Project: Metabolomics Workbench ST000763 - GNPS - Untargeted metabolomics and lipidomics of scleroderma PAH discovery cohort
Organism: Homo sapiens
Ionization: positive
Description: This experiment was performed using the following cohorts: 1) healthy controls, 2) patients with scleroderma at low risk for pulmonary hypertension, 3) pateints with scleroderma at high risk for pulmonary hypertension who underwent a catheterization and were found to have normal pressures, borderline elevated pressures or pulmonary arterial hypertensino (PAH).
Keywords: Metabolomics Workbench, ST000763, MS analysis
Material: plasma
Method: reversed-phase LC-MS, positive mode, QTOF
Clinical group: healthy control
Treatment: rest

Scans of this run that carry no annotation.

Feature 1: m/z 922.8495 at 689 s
strong (>30%): 649.592 922.852
medium (5-30%): 369.351 625.588
weak (<5%): 370.355 371.360 537.468 577.521 601.516 622.564 623.509 623.572 624.578 625.527 650.600 651.603 887.699 905.756

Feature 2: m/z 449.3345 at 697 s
strong (>30%): 59.063
medium (5-30%): 102.129
weak (<5%): 88.114 350.335 362.218 366.219 414.275

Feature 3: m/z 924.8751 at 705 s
strong (>30%): 651.606 924.870
medium (5-30%): 369.351 625.590
weak (<5%): 363.327 370.352 483.418 577.515 603.532 623.577 625.514 627.533 653.623 907.776

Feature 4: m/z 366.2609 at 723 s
strong (>30%): 88.113 279.093
medium (5-30%): 201.047 331.253 366.264
weak (<5%): 84.082 102.129 223.109 265.166 279.179 282.183 283.174 283.208 324.194 349.255 349.281

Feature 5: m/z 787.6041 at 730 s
strong (>30%): 787.603
medium (5-30%): 184.073
weak (<5%): 185.077 397.293 671.586 700.507 727.405 727.479

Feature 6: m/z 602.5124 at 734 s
strong (>30%): 88.113 602.517
weak (<5%): 217.123 385.319 440.373 441.380 480.847 525.215 537.241 542.860

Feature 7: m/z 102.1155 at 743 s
strong (>30%): 58.068 60.048 60.084
medium (5-30%): 72.083 74.099
weak (<5%): 53.005 57.073 59.900 84.082

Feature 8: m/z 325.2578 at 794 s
strong (>30%): 88.113 325.259
medium (5-30%): 84.081 208.168 222.976 223.108 224.176 238.155 242.186 264.990 266.186 283.176
weak (<5%): 86.095 102.128 127.086 154.099 155.079 180.173 181.062 182.127 196.106 196.144 198.157 220.971 224.105 224.141 226.182 239.139 240.172 241.124 242.117 242.145 265.163 266.153 307.257 308.254

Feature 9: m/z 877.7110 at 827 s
strong (>30%): 577.514 578.524 604.539
medium (5-30%): 578.496 595.458 597.478 603.525 603.549 801.622 817.561 817.663 860.785
weak (<5%): 575.508 580.519 580.548 737.627

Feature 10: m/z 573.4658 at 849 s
strong (>30%): 573.466
medium (5-30%): 59.063
weak (<5%): 88.113 252.983 253.985 355.288 383.322 384.315 412.340 413.264 453.188 453.232 513.174 513.219 522.298 529.948 538.332 556.427

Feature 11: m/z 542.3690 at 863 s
strong (>30%): 225.006 507.336 542.373
medium (5-30%): 196.976 222.989 235.028 253.035 477.290 495.300 524.365 525.345
weak (<5%): 88.113 166.925 206.995 209.014 212.969 237.044 243.017 410.268 465.267 465.286 483.287 525.400

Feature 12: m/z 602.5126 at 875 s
strong (>30%): 88.113 602.519
weak (<5%): 385.318 441.382 464.843 480.863 515.328 525.216 537.256 555.269
